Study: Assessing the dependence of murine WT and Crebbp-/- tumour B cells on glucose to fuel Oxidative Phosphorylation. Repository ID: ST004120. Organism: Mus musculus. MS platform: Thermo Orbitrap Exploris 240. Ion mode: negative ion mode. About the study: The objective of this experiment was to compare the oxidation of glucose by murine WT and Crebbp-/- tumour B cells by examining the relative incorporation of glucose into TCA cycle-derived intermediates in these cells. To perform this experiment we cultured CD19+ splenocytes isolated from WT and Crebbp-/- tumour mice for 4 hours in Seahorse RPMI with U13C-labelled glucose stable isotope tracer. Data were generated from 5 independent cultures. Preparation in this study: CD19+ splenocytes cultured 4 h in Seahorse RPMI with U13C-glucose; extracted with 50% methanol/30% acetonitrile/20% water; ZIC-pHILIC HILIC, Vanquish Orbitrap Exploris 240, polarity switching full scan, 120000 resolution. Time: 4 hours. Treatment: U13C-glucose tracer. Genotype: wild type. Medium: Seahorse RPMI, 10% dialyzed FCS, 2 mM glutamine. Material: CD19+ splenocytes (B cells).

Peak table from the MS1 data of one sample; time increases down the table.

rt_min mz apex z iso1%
9.46 510.847 1.3e5 - -
9.46 428.856 1.1e5 - -
9.46 436.828 8.8e4 - -
9.46 842.738 4.0e4 - -
9.46 631.800 3.7e4 - -
9.46 731.741 3.7e4 - -
9.46 225.025 3.3e4 - -
9.46 643.772 3.2e4 - -
9.47 728.796 1.3e5 - -
9.47 458.853 1.0e5 - -
9.47 304.992 9.3e4 - -
9.47 819.925 7.9e4 - -
9.47 669.797 7.3e4 - -
9.47 330.879 7.1e4 - -
9.47 719.768 6.4e4 - -
9.47 729.776 4.7e4 - -
9.49 207.015 5.6e5 1 7
9.49 89.043 3.8e5 - -
9.49 632.782 2.8e5 - -
9.49 630.818 1.8e5 - -
9.49 526.823 1.5e5 - -
9.49 826.773 7.1e4 - -
9.49 767.774 6.4e4 - -
9.49 583.793 5.2e4 - -
9.49 505.015 5.0e4 - -
9.49 225.044 3.4e4 - -
9.49 772.714 3.4e4 - -
9.50 135.030 5.9e5 - -
9.50 135.093 4.9e5 - -
9.50 406.034 3.1e5 - -
9.50 412.870 1.6e5 - -
9.50 680.788 4.9e4 - -
9.50 288.997 4.1e4 - -
9.50 145.051 4.1e4 - -
9.50 790.738 3.5e4 - -
9.50 688.771 3.3e4 - -
9.52 432.856 2.6e5 - -
9.52 74.025 1.6e5 - -
9.52 730.759 1.5e5 - -
9.52 666.758 5.6e4 - -
9.52 850.717 4.0e4 - -
9.52 172.000 3.3e4 - -
9.54 73.030 5.1e5 - -
9.54 152.986 4.5e4 - -
9.54 165.021 3.7e4 - -
9.54 201.123 3.5e4 - -
9.54 426.914 3.4e4 - -
9.55 534.805 3.5e5 - -
9.55 518.820 5.3e4 - -
9.55 227.202 5.3e4 - -
9.55 167.020 3.2e4 - -
9.57 428.847 1.3e5 - -
9.57 572.790 1.1e5 - -
9.57 752.741 5.3e4 - -
9.57 744.760 4.9e4 - -
9.57 653.759 3.4e4 - -
9.58 570.065 9.9e4 - -
9.58 335.879 8.5e4 - -
9.58 225.999 4.3e4 - -
9.58 213.186 3.7e4 - -
9.58 565.048 3.5e4 - -
9.58 567.054 3.5e4 - -
9.58 843.869 3.4e4 - -
9.60 576.085 3.6e5 1 8
9.60 568.058 1.5e5 1 28
9.60 94.066 7.0e4 - -
9.60 575.081 5.7e4 - -
9.60 579.803 5.0e4 - -
9.60 378.886 5.0e4 - -
9.60 598.786 4.1e4 - -
9.60 107.050 3.3e4 - -
9.61 236.984 8.8e4 - -
9.61 654.764 5.8e4 - -
9.61 481.050 5.3e4 - -
9.61 492.823 4.1e4 - -
9.61 234.968 3.9e4 - -
9.64 721.948 1.2e5 - -
9.64 646.782 6.3e4 - -
9.64 672.774 3.5e4 - -
9.66 116.929 4.3e5 - -
9.66 194.906 3.3e5 - -
9.66 198.893 1.2e5 - -
9.66 409.145 6.6e4 - -
9.66 512.834 5.5e4 - -
9.66 412.857 3.8e4 - -
9.67 330.870 1.3e5 - -
9.67 745.892 6.3e4 - -
9.67 296.895 5.7e4 - -
9.69 454.838 2.0e5 - -
9.69 623.970 1.6e5 - -
9.69 307.007 3.4e4 - -
9.71 474.813 1.3e5 - -
9.71 314.893 6.4e4 - -
9.71 232.902 6.0e4 - -
9.71 643.944 5.6e4 - -
9.71 552.803 4.4e4 - -
9.71 460.028 3.7e4 - -
9.72 532.841 2.3e5 - -
9.72 200.986 1.0e5 - -
9.72 532.829 5.8e4 - -
9.72 568.780 3.8e4 - -
9.74 402.995 6.0e5 1 12
9.74 408.012 3.3e5 1 8
9.74 198.918 3.0e5 - -
9.74 500.972 1.3e5 - -
9.74 362.051 1.1e5 - -
9.74 198.992 5.5e4 - -
9.75 197.895 5.8e5 1 13
9.75 178.884 3.9e5 - -
9.75 194.900 2.5e5 - -
9.75 354.838 2.3e5 - -
9.75 272.883 1.6e5 - -
9.75 275.872 7.7e4 - -
9.75 216.916 5.3e4 - -
9.75 652.801 4.8e4 - -
9.77 434.864 1.9e5 - -
9.77 574.798 5.7e4 - -
9.78 352.890 1.8e5 - -
9.78 232.893 1.1e5 - -
9.78 743.930 4.1e4 - -
9.78 237.902 4.0e4 - -
9.80 216.928 7.1e5 - -
9.80 73.030 4.8e5 - -
9.80 394.846 3.0e5 1 13
9.80 548.805 6.5e4 - -
9.80 545.968 4.7e4 - -
9.80 280.910 4.3e4 - -
9.81 236.903 5.6e5 - -
9.81 296.869 8.7e4 - -
9.81 256.910 7.6e4 - -
9.81 476.820 5.7e4 - -
9.81 259.022 4.8e4 - -
9.81 454.813 3.2e4 - -
9.83 392.857 7.0e4 - -
9.83 309.061 6.8e4 - -
9.83 423.161 6.3e4 - -
9.83 314.961 5.3e4 - -
9.83 410.868 4.2e4 - -
9.84 625.933 4.4e4 - -
9.86 168.981 1.4e5 - -
9.86 187.996 7.8e4 - -
9.86 456.846 6.1e4 - -
9.86 512.009 5.1e4 1 50
9.86 256.917 4.8e4 - -
9.86 701.942 4.1e4 - -
9.88 336.888 2.1e5 - -
9.88 625.949 7.6e4 - -
9.88 315.880 6.0e4 - -
9.88 184.986 5.8e4 - -
9.88 723.925 4.3e4 - -
9.88 608.982 3.9e4 - -
9.89 358.887 5.1e4 - -
9.89 570.788 3.3e4 - -
9.89 841.906 3.3e4 - -
9.91 511.005 2.5e5 - -
9.91 603.966 1.2e5 - -
9.91 527.958 1.1e5 - -
9.91 332.891 7.8e4 - -
9.91 374.847 7.3e4 - -
9.91 316.877 4.5e4 - -
9.91 665.927 3.7e4 - -
9.91 510.002 3.6e4 - -
9.92 525.993 1.5e5 - -
9.92 255.913 1.2e5 - -
9.92 507.994 6.9e4 - -
9.94 118.952 1.7e5 - -
9.94 356.861 1.4e5 - -
9.94 554.823 5.9e4 - -
9.94 118.999 4.4e4 - -
9.94 645.953 4.0e4 - -
9.95 314.880 5.5e5 - -
9.95 263.475 5.1e4 - -
9.95 547.975 5.0e4 - -
9.95 234.926 3.2e4 - -
9.97 136.962 9.8e4 - -
9.97 528.960 3.3e4 - -
10.00 450.829 7.4e4 - -
10.00 272.924 5.4e4 - -
10.00 527.970 4.2e4 - -
10.02 214.883 4.6e4 - -
10.02 220.900 4.1e4 - -
10.02 466.001 3.4e4 - -
10.05 402.011 7.6e4 - -
10.05 447.011 3.9e4 - -
10.05 256.900 3.2e4 - -
10.06 272.883 2.9e5 - -
10.06 195.906 1.6e5 - -
10.06 196.885 1.1e5 - -
10.06 178.884 9.8e4 - -
10.06 236.893 8.0e4 - -
10.06 350.892 7.9e4 - -
10.06 292.914 4.5e4 - -
10.06 428.838 3.5e4 - -
10.08 387.035 5.1e5 1 11
10.08 289.068 4.4e5 1 11
10.08 238.910 1.6e5 - -
10.08 271.057 1.4e5 - -
10.08 196.923 8.4e4 - -
10.09 387.044 1.9e5 - -
10.09 314.871 5.0e4 - -
